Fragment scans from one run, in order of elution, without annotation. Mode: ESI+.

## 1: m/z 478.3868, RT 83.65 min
strong (>30%): 419.851 360.838 322.913
medium (5-30%): 304.904 167.993 102.127 263.901
weak (<5%): 199.132 343.849 408.817 333.248 316.954

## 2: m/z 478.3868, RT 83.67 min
strong (>30%): 460.328 461.290
medium (5-30%): 433.343 447.382 418.383 370.889 168.075 195.208 125.060 193.188 437.287 392.407 243.097 295.287

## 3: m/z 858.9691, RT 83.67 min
strong (>30%): 858.969
weak (<5%): 184.073

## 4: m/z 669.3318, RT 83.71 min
strong (>30%): 652.133 295.211
medium (5-30%): 552.733 340.003 277.280 650.899 311.384
weak (<5%): 283.255 609.466 652.919 211.222 524.522 436.119 426.204

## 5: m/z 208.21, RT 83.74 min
strong (>30%): 182.189

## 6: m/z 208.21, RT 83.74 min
strong (>30%): 182.205 180.234 167.144 149.058 191.118
medium (5-30%): 191.971

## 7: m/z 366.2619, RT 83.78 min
strong (>30%): 349.312 348.268 309.152 322.295
medium (5-30%): 340.139 296.352 265.192 330.268 311.327 192.093 306.193 254.309 338.296 135.081

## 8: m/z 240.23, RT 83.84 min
strong (>30%): 182.083 181.136 194.147 222.199 164.209
medium (5-30%): 198.222 135.087 195.194 183.152 206.131 141.090 155.092 204.014 208.201

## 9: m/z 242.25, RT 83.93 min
strong (>30%): 184.229 181.992 183.056
medium (5-30%): 143.125 156.188 142.010 154.055 169.077
weak (<5%): 224.210 181.136 214.219 200.035 226.186 209.179

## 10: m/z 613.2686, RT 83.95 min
strong (>30%): 596.375 595.723 239.298
medium (5-30%): 340.022 358.285 355.694 594.309 264.265 553.568 356.341 555.653 357.200 478.258 578.435

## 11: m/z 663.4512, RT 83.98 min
strong (>30%): 607.370
medium (5-30%): 551.320
weak (<5%): 646.769 608.138

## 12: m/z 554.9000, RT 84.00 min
strong (>30%): 537.779
medium (5-30%): 536.656 538.465 470.373
weak (<5%): 519.450 271.904 429.133 499.336 425.491 323.280 511.003 477.430 444.310 496.397

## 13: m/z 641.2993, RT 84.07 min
strong (>30%): 624.128 267.196
medium (5-30%): 339.917 622.635 583.303
weak (<5%): 524.660 556.400 283.296 581.625 461.327 624.891 597.589 414.884

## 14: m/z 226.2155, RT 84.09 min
strong (>30%): 180.233 208.238 100.134 209.214 169.219
medium (5-30%): 152.149 185.094 167.159 194.221 154.062 168.201 186.056 193.171 155.133

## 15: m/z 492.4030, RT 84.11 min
strong (>30%): 447.446 483.722 475.499
medium (5-30%): 434.236 433.315 448.481 270.255 432.382 362.364 257.219 374.365 460.272 336.381 138.009

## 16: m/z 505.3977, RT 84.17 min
strong (>30%): 496.810 369.415 488.263 487.409
medium (5-30%): 446.205 445.253 255.180 431.338 183.207 190.973 489.080 421.425 332.194 227.094

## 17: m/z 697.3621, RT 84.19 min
strong (>30%): 680.267 323.291
medium (5-30%): 580.559 305.256 678.777 311.283 340.177
weak (<5%): 599.607 552.672 612.360 567.058 573.521 341.416 636.967

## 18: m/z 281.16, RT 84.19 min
strong (>30%): 150.026 151.027 149.023
medium (5-30%): 281.159 173.050 109.935 241.106 188.880 141.132 171.855 138.954

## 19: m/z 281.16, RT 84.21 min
strong (>30%): 207.092 206.101
medium (5-30%): 205.113 150.013 263.263 151.103 264.256 149.119
weak (<5%): 245.253

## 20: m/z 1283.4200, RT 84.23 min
strong (>30%): 1266.214 1031.725 1224.962 681.682 1224.098 1028.601 460.498 1231.698 1219.561
medium (5-30%): 674.776 896.454 1198.883 888.966 1221.801

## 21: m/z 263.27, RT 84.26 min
strong (>30%): 132.138
weak (<5%): 245.226 92.979 172.161 178.154 106.909

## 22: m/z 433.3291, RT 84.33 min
strong (>30%): 275.101 289.067 141.096 85.098
medium (5-30%): 293.260 307.233 99.121 149.046 321.028 416.232 415.375
weak (<5%): 322.972 375.143 167.057

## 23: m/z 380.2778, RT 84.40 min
strong (>30%): 363.371 362.448 325.061 320.358
medium (5-30%): 265.184 322.104 321.329 149.186 197.236 211.121 338.177 318.388 317.075 295.183

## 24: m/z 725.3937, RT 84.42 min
strong (>30%): 608.759 351.365 707.826 708.578 666.481 627.613 364.202
medium (5-30%): 339.974 365.320 706.960 580.777 362.289 605.593 717.055

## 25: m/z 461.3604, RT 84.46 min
strong (>30%): 289.111 141.113 303.148 155.132 99.109 85.121 307.187 321.311
medium (5-30%): 149.067 302.160 443.432
weak (<5%): 403.407 444.360

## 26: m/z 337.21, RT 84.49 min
strong (>30%): 337.213
medium (5-30%): 319.376 263.184 301.292 320.326 291.285 302.197 303.334
weak (<5%): 237.065 310.277 277.338 293.104 182.983 179.213

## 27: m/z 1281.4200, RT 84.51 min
strong (>30%): 1263.753 704.600 550.666 1182.852 1196.678 1264.439 961.684 1153.412 829.768 1070.599 580.942 1241.197 1231.537
medium (5-30%): 1027.030

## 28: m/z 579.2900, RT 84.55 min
strong (>30%): 301.133
medium (5-30%): 562.764
weak (<5%): 301.819 519.442 570.856

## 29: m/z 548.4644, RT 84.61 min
strong (>30%): 531.426 530.702 489.271 540.179 490.509
medium (5-30%): 512.240 295.263 313.334 475.335 408.137 436.435 305.280 492.519 517.400

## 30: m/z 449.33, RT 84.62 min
strong (>30%): 290.173 141.145 142.165 291.270 309.158 99.112 308.273 289.221
medium (5-30%): 143.188 431.440 307.256
weak (<5%): 149.136 432.221 365.289

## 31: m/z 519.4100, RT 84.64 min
strong (>30%): 501.524 502.493 510.790 458.926 407.281 492.688
medium (5-30%): 269.255 411.393 153.130 459.952 436.237 461.209 377.198 383.039

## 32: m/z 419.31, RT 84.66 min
strong (>30%): 275.213 127.144 289.139
medium (5-30%): 141.164 148.980 261.217 293.142 401.405 402.239 113.118
weak (<5%): 279.112 363.226 408.008 345.257

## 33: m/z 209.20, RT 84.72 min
strong (>30%): 149.044 191.034 166.993
medium (5-30%): 139.165

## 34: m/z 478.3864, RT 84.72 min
strong (>30%): 419.852 360.838
medium (5-30%): 304.903 322.914 167.993 102.127 263.900
weak (<5%): 103.130 442.880 311.749 104.077 159.837 110.088 103.113

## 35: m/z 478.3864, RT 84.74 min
strong (>30%): 460.409 461.388 419.067
medium (5-30%): 433.522 420.752 393.210 279.248 401.133 193.021 442.744 469.570 419.840 249.246 422.437

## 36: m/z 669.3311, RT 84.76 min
strong (>30%): 652.194 295.285
medium (5-30%): 340.032 552.603 277.320 650.769 435.979
weak (<5%): 311.385 401.393 551.223 283.237 296.010

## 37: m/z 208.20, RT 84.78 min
strong (>30%): 100.112 182.190

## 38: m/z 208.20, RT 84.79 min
strong (>30%): 191.130 149.103 138.981
medium (5-30%): 166.129 126.078 168.083

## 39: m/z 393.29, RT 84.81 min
strong (>30%): 376.303 281.167 149.037 375.309 280.179 150.052
medium (5-30%): 151.095 113.154 335.332 263.188 167.048 262.280 279.313 168.123

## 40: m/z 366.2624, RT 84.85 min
strong (>30%): 349.355 309.066 348.301
medium (5-30%): 340.001 308.162 302.948 338.205 197.206 165.904 302.267 310.066 264.270 350.207 254.036

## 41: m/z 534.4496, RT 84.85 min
strong (>30%): 474.870 415.858
medium (5-30%): 475.875 347.924 288.907 492.885 189.965 490.842 342.722 234.812 203.261 350.753 481.319 154.038

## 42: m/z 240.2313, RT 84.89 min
strong (>30%): 181.171 100.082 180.110 182.079 194.142 223.202 222.224 166.194 141.103
medium (5-30%): 154.185 195.157 179.045 136.152 164.210

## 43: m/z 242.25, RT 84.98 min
strong (>30%): 184.189 182.036 183.038
medium (5-30%): 225.204 223.957 156.122 130.145 200.112 207.194 185.194
weak (<5%): 154.120 169.191 214.151 127.022

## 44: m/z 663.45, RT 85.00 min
strong (>30%): 551.327 495.264 607.389
medium (5-30%): 663.452
weak (<5%): 439.202

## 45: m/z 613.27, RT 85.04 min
strong (>30%): 596.178 239.286
medium (5-30%): 339.981 595.020 357.016 358.196 597.072 554.589
weak (<5%): 184.116 356.151 425.375 578.702 580.362 397.651

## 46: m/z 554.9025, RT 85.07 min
strong (>30%): 537.810
medium (5-30%): 536.533 470.332 469.285 354.405
weak (<5%): 496.883 494.442 538.814 300.343 370.272 440.867 519.446 289.045 472.427

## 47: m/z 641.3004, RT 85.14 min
strong (>30%): 624.205 267.307
medium (5-30%): 340.029
weak (<5%): 622.801 624.870 555.722 284.323 582.218 581.234 621.712 495.268

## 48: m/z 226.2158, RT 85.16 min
strong (>30%): 208.214 165.990 180.217 209.210
medium (5-30%): 167.214 193.180 154.083 58.049 185.051 168.205 126.167 151.149 181.167 113.097

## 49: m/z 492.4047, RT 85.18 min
strong (>30%): 492.409 474.655 447.340
medium (5-30%): 475.458 434.489 357.169 224.060 270.301 484.773 167.974 476.583 288.163 322.105 469.234

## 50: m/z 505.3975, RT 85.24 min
strong (>30%): 487.443 497.200 488.537
medium (5-30%): 489.216 420.908 283.242 419.959 298.078 205.040 305.115 341.125 473.260 351.413 459.276

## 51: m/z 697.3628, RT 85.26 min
strong (>30%): 323.325 680.458
medium (5-30%): 580.750 679.702 340.040 678.708 637.534 552.798
weak (<5%): 599.658 573.461 310.890 452.181 612.566 562.592

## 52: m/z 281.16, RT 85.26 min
strong (>30%): 150.026 149.023 151.027
medium (5-30%): 214.971 123.091 273.938 241.220 109.099 109.103

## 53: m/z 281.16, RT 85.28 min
strong (>30%): 207.060 206.091
medium (5-30%): 205.078 151.093 150.128 264.261 263.218 148.958
weak (<5%): 221.193 265.253 245.289 181.161 222.106

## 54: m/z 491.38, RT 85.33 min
strong (>30%): 491.375 482.960
medium (5-30%): 431.238 474.468 433.317 415.784 435.464 448.292 377.114 254.091 335.324 206.097 379.348 270.323

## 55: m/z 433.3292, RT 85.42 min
strong (>30%): 275.106 289.141 141.076 127.083 85.079
medium (5-30%): 293.186 307.186 149.010 415.429 320.883
weak (<5%): 322.938 154.147 373.169 261.091

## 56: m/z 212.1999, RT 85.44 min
strong (>30%): 72.045 141.182 194.219 86.123 58.005
medium (5-30%): 123.079 121.129 176.100
weak (<5%): 142.110 95.067 124.050 159.093 83.105 170.039

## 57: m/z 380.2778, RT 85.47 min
strong (>30%): 363.376 362.231 337.364 288.313 321.280 295.084
medium (5-30%): 243.838 291.266 252.117 308.265 336.260 335.209 339.029 264.281

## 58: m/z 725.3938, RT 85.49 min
strong (>30%): 608.761 666.371 708.548 627.682 707.845 340.074
medium (5-30%): 706.914 365.274 364.405 333.219 362.387 601.610 667.340 704.721

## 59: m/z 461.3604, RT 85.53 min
strong (>30%): 289.217 303.098 141.098 155.134 85.104 307.174 99.078
medium (5-30%): 321.259 149.012 83.092
weak (<5%): 443.523 167.119 403.282 287.761

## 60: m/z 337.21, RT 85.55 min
strong (>30%): 319.242 263.197 291.229 277.258 279.102 320.232
medium (5-30%): 81.082 293.262 178.078 139.087 112.066 252.251 199.158 254.176

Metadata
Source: Homo sapiens
MS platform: LTQ Orbitrap Velos
Sample: method: lipidomics, positive mode, HSS T3 column, LTQ Orbitrap Velos; extract: MPLEx chloroform phase (lipids); time: 24 h; treatment: icMERS-CoV infection; material: primary human microvascular endothelial cells
Dataset: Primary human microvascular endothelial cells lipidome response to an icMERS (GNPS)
